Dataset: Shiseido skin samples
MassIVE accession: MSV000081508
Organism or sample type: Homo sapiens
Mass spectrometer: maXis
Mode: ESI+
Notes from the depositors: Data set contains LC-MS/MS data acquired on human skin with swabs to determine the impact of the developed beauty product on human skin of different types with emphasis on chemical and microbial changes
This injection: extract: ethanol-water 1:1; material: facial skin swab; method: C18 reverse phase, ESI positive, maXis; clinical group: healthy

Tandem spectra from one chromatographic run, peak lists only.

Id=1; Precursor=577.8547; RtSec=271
No.;mz;Abundance
1;577.8584;100
2;147.1039;71
3;211.0686;67
4;431.2947;64
5;147.0421;57
6;480.7700;57
7;575.9970;56
8;283.1586;54
9;437.1940;53
10;103.0754;51
11;133.0910;51
12;327.9470;49
13;263.1648;48
14;173.1095;46
15;325.1807;44
16;344.1347;44
17;129.0889;42
18;536.5311;41

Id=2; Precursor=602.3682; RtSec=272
No.;mz;Abundance
1;599.3534;100
2;103.0745;95
3;447.8329;92
4;131.0911;82
5;513.4406;75
6;147.1028;74
7;599.8781;71
8;465.8257;69
9;431.1682;65
10;90.0606;63
11;428.8729;63
12;199.0907;61
13;363.7693;60
14;513.7761;60
15;163.0748;58
16;600.8310;55
17;203.0405;53
18;437.3025;52

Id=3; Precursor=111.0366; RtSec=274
No.;mz;Abundance
1;88.0237;100
2;97.0296;93
3;100.0291;68
4;96.0082;57
5;99.0142;45
6;92.9870;40

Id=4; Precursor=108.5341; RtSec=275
No.;mz;Abundance
1;98.5107;100
2;86.9998;22
3;100.0401;19
4;99.0130;18

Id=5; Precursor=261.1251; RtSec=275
No.;mz;Abundance
1;249.1284;100
2;240.2318;59
3;246.7335;40
4;254.7403;31
5;213.9216;26
6;241.2347;26
7;258.1311;24
8;258.8207;13
9;259.2805;10
10;212.9817;8

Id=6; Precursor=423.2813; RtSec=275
No.;mz;Abundance
1;240.2300;100
2;423.2866;76
3;241.2335;11
4;255.8516;5
5;405.3467;5
6;103.0913;4
7;385.2412;4
8;293.8106;3
9;268.8805;3
10;396.8487;3
11;242.9078;3
12;385.0419;3
13;404.8531;3
14;237.8499;3
15;385.1904;3
16;421.2529;3
17;356.8862;3
18;332.8160;3

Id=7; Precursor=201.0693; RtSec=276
No.;mz;Abundance
1;201.0724;100
2;185.1614;24
3;183.0803;13
4;191.0806;10
5;108.0768;3

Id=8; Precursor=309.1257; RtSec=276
No.;mz;Abundance
1;309.1275;100
2;278.9271;32
3;109.1001;26
4;103.0723;24
5;115.0722;24
6;224.8954;22
7;259.0704;21
8;165.0901;21
9;272.8805;19
10;292.9107;18
11;203.1620;17
12;235.0779;17
13;143.0823;15
14;144.9167;13
15;175.0711;13
16;254.8821;12

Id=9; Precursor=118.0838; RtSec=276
No.;mz;Abundance
1;118.0860;100
2;97.5194;32
3;115.5039;31
4;99.5642;5
5;105.7721;5

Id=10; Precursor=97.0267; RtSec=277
No.;mz;Abundance
1;87.5254;100

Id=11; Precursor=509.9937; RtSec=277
No.;mz;Abundance
1;507.5005;100
2;103.0757;62
3;498.4989;31
4;481.8055;17
5;390.3698;16
6;440.3423;16
7;404.4854;15
8;247.9417;14
9;500.0019;14
10;414.3376;14
11;207.0831;13
12;95.0079;13
13;177.1128;13
14;227.9254;13
15;500.4449;13
16;339.9559;12
17;147.1025;12
18;493.4833;12

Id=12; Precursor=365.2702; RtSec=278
No.;mz;Abundance
1;262.2127;100
2;321.1353;87
3;212.0991;66
4;218.0930;55
5;240.2312;52
6;338.8781;49
7;225.8949;46
8;333.8658;45
9;126.0519;44
10;338.3959;40
11;307.1531;39
12;243.9250;37
13;349.3774;36
14;179.0729;33
15;228.8837;26
16;308.2805;24
17;307.2637;23
18;307.2963;11

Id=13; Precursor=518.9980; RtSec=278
No.;mz;Abundance
1;507.4915;100
2;117.0924;51
3;498.4872;51
4;103.0760;47
5;89.0604;29
6;229.9239;27
7;498.9983;27
8;369.9054;26
9;216.1368;24
10;136.9209;23
11;327.0760;21
12;302.2110;20
13;378.2201;20
14;508.5227;20
15;494.6948;20
16;389.2113;19
17;189.1577;19
18;297.1955;18

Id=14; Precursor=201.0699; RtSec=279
No.;mz;Abundance
1;201.0718;100
2;148.0665;40
3;160.0408;29
4;154.1226;27
5;175.0144;27

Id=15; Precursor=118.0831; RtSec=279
No.;mz;Abundance
1;118.0865;100
2;99.0059;14

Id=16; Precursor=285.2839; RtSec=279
No.;mz;Abundance
1;240.2297;100
2;241.2331;19
3;245.0831;5
4;275.8971;5
5;235.9980;5
6;194.8820;4
7;268.1477;4
8;212.0173;3
9;227.0711;3
10;268.0992;3
11;223.9198;3
12;240.2003;3
13;234.0458;3
14;266.9472;2
15;267.9876;2
16;245.7270;1
17;275.3396;1

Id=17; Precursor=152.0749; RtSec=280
No.;mz;Abundance
1;129.0585;100
2;108.0309;45
3;89.0589;43
4;133.9645;30
5;138.0722;9

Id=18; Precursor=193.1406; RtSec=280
No.;mz;Abundance
1;83.0730;100
2;82.0634;67
3;138.1272;58
4;84.0799;24
5;174.9664;20
6;176.9783;19
7;175.9986;17
8;174.9991;14
9;185.1065;13
10;135.0441;13
11;156.0329;13
12;121.0982;9

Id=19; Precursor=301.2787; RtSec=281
No.;mz;Abundance
1;240.2309;100
2;241.2338;11
3;283.1761;1

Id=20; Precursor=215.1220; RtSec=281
No.;mz;Abundance
1;105.0542;100
2;106.0520;12
3;183.0233;11
4;123.0629;8
5;182.9347;7
6;202.9477;6
7;177.9720;6
8;106.0659;6
9;154.1165;6
10;105.9969;5
11;123.1351;3
12;202.1179;3

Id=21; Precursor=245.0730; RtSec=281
No.;mz;Abundance
1;245.0767;100
2;191.9513;15
3;164.0718;10
4;227.9365;8
5;213.9231;4

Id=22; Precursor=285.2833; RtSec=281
No.;mz;Abundance
1;240.2327;100
2;241.2327;24
3;183.1695;18
4;245.0809;10
5;266.9601;8
6;266.9364;7
7;236.9247;7
8;255.1223;7
9;235.8989;6
10;248.9190;6
11;156.8850;5
12;268.1408;5
13;240.2884;5
14;145.1051;4
15;211.0503;3
16;255.9297;3
17;241.1484;3
18;239.8850;2

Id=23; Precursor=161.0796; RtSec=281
No.;mz;Abundance
1;102.9697;100
2;156.0303;89
3;161.0816;76
4;97.9680;65
5;131.9703;62
6;84.9586;31
7;143.9957;22

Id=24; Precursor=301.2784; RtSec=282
No.;mz;Abundance
1;240.2306;100
2;301.2826;84
3;241.2326;12
4;242.2384;2
5;283.1729;2
6;240.1586;2
7;191.1124;2
8;230.9334;1
9;137.0638;1
10;274.9317;1
11;269.9198;1
12;109.1023;1
13;171.0076;1
14;223.0461;1

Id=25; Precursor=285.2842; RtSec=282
No.;mz;Abundance
1;240.2324;100
2;241.2319;16
3;113.1323;12
4;218.0942;8
5;270.0804;7
6;253.0788;7
7;212.9180;5

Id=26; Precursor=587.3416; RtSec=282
No.;mz;Abundance
1;103.0744;100
2;344.8381;48
3;548.1301;44
4;419.1040;37
5;205.1475;36
6;374.7679;36
7;564.7579;35
8;453.9862;34
9;285.0244;30
10;508.9631;28
11;332.8526;27
12;325.3086;26
13;177.1154;26
14;584.8489;25
15;344.0117;25
16;220.0444;24
17;404.9563;24
18;133.0854;23

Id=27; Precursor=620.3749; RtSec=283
No.;mz;Abundance
1;147.0964;100
2;177.1128;87
3;117.0874;69
4;469.9204;49
5;148.1029;48
6;544.2814;44
7;235.1630;41
8;467.8261;40
9;101.1009;39
10;431.2710;38
11;442.7799;37
12;437.2218;37
13;469.3015;37
14;482.8850;36
15;103.0866;36
16;311.9372;35
17;480.3255;35
18;512.7643;34

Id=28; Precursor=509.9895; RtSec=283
No.;mz;Abundance
1;507.4975;100
2;498.4858;34
3;508.0005;32
4;89.0625;26
5;499.0273;19
6;479.4673;19
7;95.0118;18
8;424.8336;18
9;117.0904;18
10;395.2430;17
11;421.2384;17
12;248.8672;16
13;288.8902;16
14;508.2675;15
15;485.8007;15
16;215.1113;15
17;378.7922;14
18;507.9369;14

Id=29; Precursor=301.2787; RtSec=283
No.;mz;Abundance
1;301.2812;100
2;240.2313;95
3;241.2330;16
4;283.1739;14
5;203.1415;8
6;297.1708;7
7;269.9172;7
8;204.8885;7
9;183.1731;6
10;283.3279;6
11;217.0730;5
12;250.9421;5
13;252.9087;5
14;285.1860;5
15;281.9158;4
16;184.1730;4
17;242.2260;2
18;241.0007;2

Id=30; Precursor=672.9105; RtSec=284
No.;mz;Abundance
1;672.9189;100
2;391.3416;55
3;358.1738;50
4;394.8059;48
5;189.0915;45
6;335.8840;41
7;563.9957;38
8;378.8615;36
9;518.7819;35
10;670.4374;34
11;117.0899;32
12;179.1288;32
13;651.5916;31
14;131.1041;31
15;285.0146;31
16;592.0594;31
17;371.3386;29
18;600.2571;29
